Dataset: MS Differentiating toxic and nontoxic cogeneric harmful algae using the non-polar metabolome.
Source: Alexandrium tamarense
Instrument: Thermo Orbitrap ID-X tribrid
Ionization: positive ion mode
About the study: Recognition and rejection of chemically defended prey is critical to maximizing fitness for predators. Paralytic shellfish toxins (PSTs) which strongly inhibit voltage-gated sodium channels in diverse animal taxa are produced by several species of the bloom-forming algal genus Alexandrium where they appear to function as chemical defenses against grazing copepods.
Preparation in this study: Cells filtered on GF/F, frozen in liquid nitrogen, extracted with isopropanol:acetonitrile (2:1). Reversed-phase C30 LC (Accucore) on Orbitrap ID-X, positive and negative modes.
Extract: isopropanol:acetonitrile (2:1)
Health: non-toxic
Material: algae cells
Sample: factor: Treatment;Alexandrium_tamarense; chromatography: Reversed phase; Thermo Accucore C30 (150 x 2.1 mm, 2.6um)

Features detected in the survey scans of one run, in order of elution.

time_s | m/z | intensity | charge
490 | 1068.895 | 3.0e5 | -
491 | 726.643 | 2.0e6 | 1
491 | 1053.788 | 6.5e5 | 1
491 | 1580.367 | 6.2e5 | -
491 | 1062.870 | 5.1e5 | 1
491 | 731.658 | 4.2e5 | -
491 | 825.694 | 2.8e6 | 1
491 | 721.557 | 1.1e6 | -
491 | 787.720 | 9.6e5 | 1
491 | 743.678 | 9.5e5 | 1
491 | 714.643 | 8.5e5 | 1
491 | 1114.901 | 7.2e5 | -
491 | 1133.930 | 5.5e5 | -
491 | 1660.500 | 4.8e5 | 1
491 | 1490.088 | 4.1e5 | -
491 | 1132.927 | 4.0e5 | -
492 | 1091.908 | 1.3e6 | 1
492 | 1164.916 | 5.6e5 | 1
492 | 1559.084 | 5.3e5 | -
492 | 1511.297 | 5.0e5 | -
492 | 1087.873 | 4.5e5 | -
492 | 1736.381 | 4.2e5 | 1
492 | 1004.776 | 3.0e5 | -
492 | 1214.932 | 6.5e5 | 1
492 | 1095.860 | 5.8e5 | 1
492 | 1119.915 | 4.5e5 | -
493 | 1794.485 | 1.9e6 | 1
493 | 1555.363 | 1.2e6 | 1
493 | 1088.885 | 9.4e5 | -
493 | 1191.935 | 8.9e5 | -
493 | 1202.911 | 5.8e5 | -
493 | 1627.056 | 5.6e5 | 1
493 | 1584.098 | 5.6e5 | 1
493 | 1560.318 | 5.5e5 | 1
493 | 1865.564 | 3.0e5 | 1
493 | 493.408 | 7.0e5 | -
493 | 1822.497 | 6.0e5 | 1
493 | 413.266 | 5.5e5 | -
493 | 1115.904 | 5.1e5 | -
493 | 782.724 | 4.6e5 | 1
